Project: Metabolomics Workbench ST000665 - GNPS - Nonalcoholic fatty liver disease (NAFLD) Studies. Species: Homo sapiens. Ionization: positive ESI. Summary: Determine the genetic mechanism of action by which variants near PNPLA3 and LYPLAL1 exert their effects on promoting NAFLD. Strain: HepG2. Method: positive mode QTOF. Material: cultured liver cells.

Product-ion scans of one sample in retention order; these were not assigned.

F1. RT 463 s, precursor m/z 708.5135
383.1411 (16), 439.2008 (40), 495.2647 (230), 551.3270 (307), 607.3895 (405), 663.4517 (754), 708.5092 (999)

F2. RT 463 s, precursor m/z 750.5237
88.0775 (56), 383.1473 (7), 439.2065 (11), 495.2628 (51), 551.3273 (68), 607.3884 (114), 609.5712 (5), 663.4485 (250), 691.4633 (5), 748.1136 (8), 750.5189 (999)

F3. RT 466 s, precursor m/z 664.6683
100.1137 (20), 281.2958 (69), 282.2799 (115), 299.3065 (82), 309.3273 (76), 310.3117 (124), 327.3378 (94), 495.2645 (36), 496.2688 (83), 552.3307 (91), 565.5655 (999), 608.3929 (119), 664.6708 (249)

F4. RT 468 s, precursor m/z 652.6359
59.0629 (30), 281.2951 (55), 282.2773 (106), 299.3061 (70), 309.3264 (80), 310.3088 (125), 327.3360 (79), 565.5640 (999), 652.6323 (367)

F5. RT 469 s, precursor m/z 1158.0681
565.5649 (999), 566.5674 (23), 587.5494 (101), 588.5492 (94), 589.4827 (27), 589.5422 (33), 589.5656 (22), 591.4866 (22), 603.4858 (49), 1158.0750 (118)

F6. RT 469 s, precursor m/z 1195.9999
565.5588 (22), 587.5467 (195), 588.5493 (344), 589.4797 (29), 589.5493 (159), 603.4932 (479), 615.4926 (999), 629.5081 (78), 641.5072 (27), 1178.8162 (24), 1195.9998 (587)

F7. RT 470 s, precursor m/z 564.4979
57.0739 (15), 133.1010 (10), 165.1273 (20), 175.1152 (10), 203.1067 (10), 203.1837 (9), 211.1350 (10), 249.1848 (24), 277.1807 (35), 280.2639 (9), 282.2780 (13), 314.2827 (9), 463.4082 (58), 491.4178 (15), 519.4732 (369), 529.4575 (80), 547.4663 (214), 564.5023 (999)

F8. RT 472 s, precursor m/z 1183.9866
565.5675 (124), 588.5441 (24), 589.5551 (22), 591.4941 (154), 603.4929 (544), 615.4922 (999), 1183.9926 (561)

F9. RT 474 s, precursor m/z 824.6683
184.0740 (115), 619.5645 (24), 630.5118 (77), 641.5448 (86), 652.5999 (37), 683.5932 (999), 765.5375 (145), 765.5952 (21), 776.5920 (80), 813.6804 (226)

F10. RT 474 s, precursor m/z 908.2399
281.0549 (58), 297.0815 (48), 341.0173 (80), 355.0714 (282), 371.0995 (215), 429.0851 (105), 445.1140 (164), 445.1359 (23), 490.3808 (34), 519.1375 (63), 631.5789 (25), 652.6008 (191), 652.6377 (25), 776.5879 (230), 810.6501 (60), 835.6625 (67), 835.7045 (25), 908.2385 (999)

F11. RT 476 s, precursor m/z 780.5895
146.9792 (8), 184.0724 (13), 203.1784 (13), 269.2247 (11), 322.3438 (16), 335.3292 (15), 361.2722 (269), 420.3220 (179), 484.2780 (30), 494.3535 (8), 575.5052 (9), 597.4880 (19), 639.5692 (90), 721.4701 (13), 721.4954 (8), 762.5674 (17), 778.1134 (10), 780.5825 (999)

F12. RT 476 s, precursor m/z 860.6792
184.0734 (141), 575.4978 (23), 675.6279 (275), 675.6797 (20), 677.5329 (38), 677.5729 (33), 761.5797 (64), 802.6326 (999), 816.5420 (22)

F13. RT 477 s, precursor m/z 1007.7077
184.0732 (135), 723.5768 (24), 813.6805 (999), 1007.7059 (200)

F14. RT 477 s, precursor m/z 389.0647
116.9684 (298), 134.9777 (43), 195.0360 (999), 371.0556 (180), 389.0633 (56)

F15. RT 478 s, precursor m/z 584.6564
195.0349 (36), 285.2413 (83), 296.2914 (43), 296.3060 (24), 310.3195 (56), 311.2581 (464), 313.2728 (678), 339.2876 (175), 389.0612 (24), 393.3704 (95), 549.4847 (999), 567.3770 (29), 567.4252 (26), 567.4939 (200), 567.5451 (41)

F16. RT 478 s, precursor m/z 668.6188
83.0860 (25), 100.1130 (533), 266.2878 (11), 295.2035 (12), 296.1906 (14), 313.2774 (18), 339.2946 (30), 385.2718 (152), 531.4642 (21), 577.5195 (31), 580.5894 (14), 608.4595 (52), 650.6290 (19), 651.5409 (17), 668.6143 (999)

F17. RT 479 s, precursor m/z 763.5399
116.9677 (63), 184.0729 (538), 185.0758 (101), 186.0748 (24), 195.0359 (999), 578.5190 (31)

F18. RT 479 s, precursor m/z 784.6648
184.0732 (484), 236.2363 (79), 264.2685 (234), 282.2789 (22), 574.5834 (21), 579.5212 (24), 586.5905 (132), 601.5095 (31), 604.5994 (469), 622.6086 (54), 643.5752 (27), 725.5012 (59), 766.6519 (999)

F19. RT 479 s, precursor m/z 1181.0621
313.2732 (484), 339.2890 (340), 341.3032 (26), 551.5012 (498), 569.5113 (87), 577.5157 (657), 586.5382 (454), 595.5272 (209), 612.5526 (999), 1181.0551 (206)

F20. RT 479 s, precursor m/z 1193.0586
313.2748 (614), 325.2734 (93), 339.2899 (444), 341.3018 (140), 551.5017 (617), 563.4935 (216), 577.5180 (999), 579.5818 (530), 580.5832 (822), 581.5927 (403), 586.5444 (145), 589.5148 (265), 595.5167 (83), 598.5402 (270), 612.5526 (654), 624.5485 (446), 1176.0996 (161), 1193.0728 (118)

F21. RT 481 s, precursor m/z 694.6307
83.0871 (39), 100.1134 (684), 321.2122 (38), 322.2130 (30), 579.5321 (173), 634.4805 (97), 694.6337 (999)

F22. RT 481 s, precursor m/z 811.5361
146.9833 (24), 184.0733 (318), 185.0766 (23), 217.0181 (478), 262.2535 (41), 264.2693 (61), 265.2752 (34), 606.5537 (27), 613.6109 (73), 617.5096 (999), 628.5339 (80), 628.5903 (84), 630.6242 (29), 631.6214 (242), 752.5263 (96), 752.5815 (235), 793.6715 (638), 811.5296 (234)

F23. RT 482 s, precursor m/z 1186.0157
591.4954 (350), 617.5115 (999), 1186.0179 (374)

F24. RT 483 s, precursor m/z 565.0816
116.9692 (27), 195.0361 (267), 268.9488 (29), 310.9969 (47), 329.0061 (108), 353.0466 (39), 371.0536 (999), 565.0870 (83)

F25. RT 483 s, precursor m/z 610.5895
219.2120 (20), 237.2230 (32), 263.2317 (40), 270.2424 (27), 310.3176 (22), 311.2584 (442), 313.2718 (208), 337.2742 (110), 339.2888 (689), 341.3039 (161), 354.3470 (21), 355.0659 (26), 575.5061 (999), 577.5109 (53), 592.5588 (27), 593.4860 (26), 593.5242 (30), 593.5806 (40)

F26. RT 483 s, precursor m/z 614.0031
311.2587 (61), 312.2617 (72), 313.2744 (505), 314.2780 (520), 315.2810 (29), 339.2899 (411), 340.2935 (530), 341.3024 (93), 342.3082 (86), 577.5156 (31), 578.5195 (999), 579.5253 (160), 596.5309 (94)

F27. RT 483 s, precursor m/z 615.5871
312.2622 (24), 313.2713 (112), 314.2775 (216), 315.2807 (223), 316.2824 (108), 339.2892 (66), 340.2927 (174), 341.2961 (235), 342.3010 (150), 343.3118 (33), 578.5185 (84), 579.5243 (55), 580.5273 (999), 598.5370 (71)

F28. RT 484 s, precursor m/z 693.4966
236.2383 (23), 247.2419 (17), 265.2549 (28), 293.1790 (37), 295.1917 (33), 321.2108 (210), 323.2225 (18), 339.2189 (36), 339.2873 (105), 367.3172 (19), 377.2382 (51), 573.4492 (19), 576.5732 (92), 578.5177 (83), 594.5775 (29), 603.5297 (117), 633.4732 (407), 693.4945 (999)

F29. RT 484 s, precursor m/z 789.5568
116.9681 (54), 125.0002 (20), 184.0739 (944), 185.0765 (93), 195.0366 (999), 787.1324 (33)

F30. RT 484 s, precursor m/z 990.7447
184.0748 (43), 264.2716 (81), 618.6031 (41), 630.6129 (305), 630.6535 (32), 632.6259 (58), 647.6717 (22), 648.6241 (875), 653.2007 (22), 666.6301 (69), 666.6544 (46), 796.5926 (33), 796.6387 (25), 810.6779 (80), 828.6848 (25), 972.7330 (999), 990.7420 (704)
